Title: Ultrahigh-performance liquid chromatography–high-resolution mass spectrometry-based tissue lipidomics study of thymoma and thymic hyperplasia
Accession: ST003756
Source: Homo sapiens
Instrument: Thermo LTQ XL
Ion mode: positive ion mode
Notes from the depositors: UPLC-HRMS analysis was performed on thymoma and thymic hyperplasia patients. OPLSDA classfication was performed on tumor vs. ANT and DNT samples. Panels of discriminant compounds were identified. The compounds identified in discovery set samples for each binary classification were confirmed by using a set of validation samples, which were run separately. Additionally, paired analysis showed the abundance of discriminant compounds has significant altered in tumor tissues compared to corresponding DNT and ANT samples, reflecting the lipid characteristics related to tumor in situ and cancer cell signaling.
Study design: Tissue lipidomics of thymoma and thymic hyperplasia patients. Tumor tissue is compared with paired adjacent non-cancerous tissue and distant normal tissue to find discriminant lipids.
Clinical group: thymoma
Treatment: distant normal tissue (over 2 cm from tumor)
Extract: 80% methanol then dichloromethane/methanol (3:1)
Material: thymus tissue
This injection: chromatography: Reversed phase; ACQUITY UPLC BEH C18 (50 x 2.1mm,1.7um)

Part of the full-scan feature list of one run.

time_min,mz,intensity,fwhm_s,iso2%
0.24,102.129,8.4e3,14,-
0.24,429.388,7.8e3,8,-
0.35,485.466,6.7e3,13,-
0.36,452.384,9.8e3,14,-
0.36,429.378,6.2e3,9,-
0.38,429.418,1.3e4,15,-
0.38,429.396,1.3e4,9,-
0.40,368.425,8.7e3,14,-
0.40,429.422,6.6e3,6,-
0.42,358.368,3.5e4,14,-
0.42,330.337,1.9e4,16,-
0.42,443.395,6.4e3,18,-
0.42,443.420,6.0e3,11,-
0.43,1197.902,2.1e4,3,-
0.43,382.332,2.1e4,12,-
0.43,958.920,1.6e4,3,-
0.43,959.120,1.6e4,4,-
0.43,412.378,1.0e4,12,-
0.43,959.336,8.4e3,4,-
0.43,336.326,6.5e3,11,-
0.45,767.687,4.2e4,3,-
0.45,789.669,3.4e4,4,-
0.45,1034.313,1.9e4,5,-
0.45,675.675,1.9e4,3,-
0.45,1039.807,7.1e3,4,-
0.47,497.405,1.9e4,4,-
0.47,522.200,8.9e3,5,-
0.47,650.394,8.8e3,6,-
0.47,672.407,6.6e3,4,-
0.48,150.113,4.0e4,4,-
0.48,520.330,2.3e4,6,-
0.48,338.320,9.1e3,3,-
0.50,246.170,6.2e4,5,-
0.50,160.133,5.3e4,5,-
0.50,291.146,5.1e4,6,-
0.50,146.118,4.7e4,5,-
0.50,476.304,3.4e4,6,-
0.50,432.285,3.2e4,4,-
0.50,247.144,2.8e4,4,-
0.50,169.986,2.7e4,5,-
0.50,229.155,2.7e4,6,-
0.50,388.233,2.3e4,5,-
0.50,188.128,2.1e4,5,-
0.50,106.086,1.9e4,5,-
0.50,241.155,1.9e4,5,-
0.50,437.241,1.7e4,5,-
0.50,338.333,1.7e4,12,-
0.50,141.066,1.3e4,8,-
0.50,212.118,1.2e4,5,-
0.50,154.072,1.2e4,7,-
0.50,143.048,1.1e4,11,-
0.51,126.022,7.0e4,6,-
0.51,432.279,4.8e4,7,-
0.51,256.176,4.4e4,7,-
0.51,198.287,3.8e4,9,-
0.51,481.260,3.7e4,5,-
0.51,123.971,3.6e4,5,-
0.51,196.865,3.5e4,5,-
0.51,105.103,3.2e4,5,-
0.51,359.204,3.1e4,5,-
0.51,198.862,3.0e4,5,-
0.51,148.004,2.5e4,5,-
0.51,393.215,2.5e4,6,-
0.51,208.891,2.3e4,5,-
0.51,409.189,2.2e4,5,-
0.51,525.286,1.7e4,5,-
0.51,239.149,1.6e4,7,-
0.51,221.186,1.4e4,4,-
0.51,222.867,1.3e4,5,-
0.51,413.265,1.1e4,7,-
0.51,362.925,7.0e3,4,-
0.53,206.894,6.2e4,5,-
0.53,453.207,4.8e4,5,-
0.53,194.115,4.5e4,4,-
0.53,218.920,3.7e4,5,-
0.53,150.932,3.4e4,4,-
0.53,226.105,3.1e4,4,-
0.53,172.094,3.0e4,5,-
0.53,297.194,3.0e4,4,-
0.53,388.258,2.9e4,8,-
0.53,173.078,2.9e4,4,-
0.53,130.086,2.7e4,10,-
0.53,200.068,2.6e4,4,-
0.53,284.910,2.5e4,4,-
0.53,294.939,2.4e4,4,-
0.53,162.050,2.3e4,4,-
0.53,169.058,2.3e4,6,-
0.53,497.234,2.3e4,5,-
0.53,284.220,2.0e4,4,-
0.53,476.312,1.4e4,5,-
0.53,306.264,1.2e4,12,-
0.53,170.033,1.1e4,4,-
0.53,274.881,1.0e4,4,-
0.53,527.156,1.0e4,5,-
0.53,338.323,9.8e3,4,-
0.53,212.149,8.2e3,10,-
0.53,226.045,7.4e3,4,-
0.53,160.034,6.7e3,5,-
0.54,321.131,7.1e4,6,-
0.54,422.302,6.2e4,5,-
0.54,191.040,5.6e4,4,-
0.54,232.897,4.9e4,5,-
0.54,242.926,4.6e4,5,-
0.54,105.042,4.5e4,6,-
0.54,174.938,4.2e4,5,-
0.54,172.133,3.5e4,5,-
0.54,210.050,2.6e4,5,-
0.54,195.123,2.5e4,7,-
0.54,112.895,2.4e4,5,-
0.54,162.117,1.8e4,5,-
0.54,154.880,1.8e4,4,-
0.54,310.913,1.2e4,4,-
0.54,208.131,1.2e4,4,-
0.54,177.024,8.6e3,4,-
0.54,198.368,7.1e3,7,-
0.56,250.178,6.2e4,4,-
0.56,106.049,5.8e4,9,-
0.56,123.055,5.8e4,6,-
0.56,135.003,4.7e4,6,-
0.56,277.105,4.6e4,6,-
0.56,133.061,3.1e4,5,-
0.56,130.159,2.9e4,9,-
0.56,200.157,2.9e4,5,-
0.56,387.186,1.7e4,5,-
0.56,271.040,1.5e4,4,-
0.56,164.909,1.3e4,5,-
0.57,266.152,3.2e4,4,-
0.57,120.080,2.1e4,8,-
0.57,130.050,1.6e4,8,-
0.57,216.160,1.3e4,10,-
0.57,244.192,1.3e4,7,-
0.57,234.894,1.3e4,6,-
0.57,186.149,9.4e3,8,-
0.57,551.274,9.3e3,4,-
0.57,200.165,9.2e3,4,-
0.57,836.506,6.8e3,8,-
0.59,715.533,3.9e4,6,-
0.59,546.304,3.4e4,4,-
0.59,823.363,2.3e4,6,-
0.59,188.176,1.8e4,10,-
0.59,671.505,1.7e4,4,-
0.59,122.924,1.5e4,9,-
0.59,214.180,1.3e4,8,-
0.59,505.178,1.3e4,4,-
0.59,576.315,1.1e4,7,-
0.60,376.258,7.2e4,6,-
0.60,789.465,6.8e4,5,-
0.60,274.288,6.7e4,8,-
0.60,283.742,5.4e4,15,-
0.60,406.352,4.1e4,8,-
0.60,754.483,3.5e4,5,-
0.60,356.256,3.4e4,6,-
0.60,682.427,3.2e4,6,-
0.60,530.273,2.1e4,6,-
0.60,754.498,2.1e4,5,-
0.60,818.408,1.8e4,6,-
0.60,275.263,1.6e4,7,-
0.60,823.377,1.4e4,9,-
0.60,318.317,1.4e4,8,-
0.60,818.421,1.3e4,4,-
0.60,190.126,1.1e4,9,-
0.60,198.366,1.0e4,11,-
0.60,177.127,1.0e4,8,-
0.60,113.293,8.5e3,7,-
0.60,283.548,8.2e3,14,-
0.60,391.289,7.7e3,10,-
0.60,504.258,6.3e3,7,-
0.62,846.440,7.2e4,5,-
0.62,768.536,4.1e4,5,-
0.62,828.417,3.2e4,4,-
0.62,660.444,2.8e4,6,-
0.62,770.458,2.4e4,5,-
0.62,429.380,2.0e4,6,-
0.62,391.352,1.9e4,6,-
0.62,768.549,1.8e4,7,-
0.62,966.099,1.8e4,6,-
0.62,394.282,1.6e4,6,-
0.62,315.464,9.6e3,5,-
0.62,283.645,7.8e3,9,-
0.62,320.975,7.2e3,9,-
0.63,851.395,6.4e4,7,-
0.63,198.284,5.7e4,9,-
0.63,230.175,5.6e4,7,-
0.63,200.154,4.1e4,7,-
0.63,488.298,3.8e4,6,-
0.63,477.378,2.9e4,7,-
0.63,1024.777,2.5e4,4,-
0.63,605.497,2.4e4,5,-
0.63,483.247,2.4e4,7,-
0.63,800.611,2.0e4,12,-
0.63,796.568,1.9e4,6,-
0.63,606.502,1.8e4,4,-
0.63,108.061,1.7e4,6,-
0.63,273.494,1.7e4,12,-
0.63,116.053,1.4e4,7,-
0.63,256.254,1.2e4,4,-
0.63,618.305,1.2e4,6,-
0.63,198.203,1.2e4,8,-
0.65,644.450,6.6e4,6,-
0.65,432.219,2.7e4,6,-
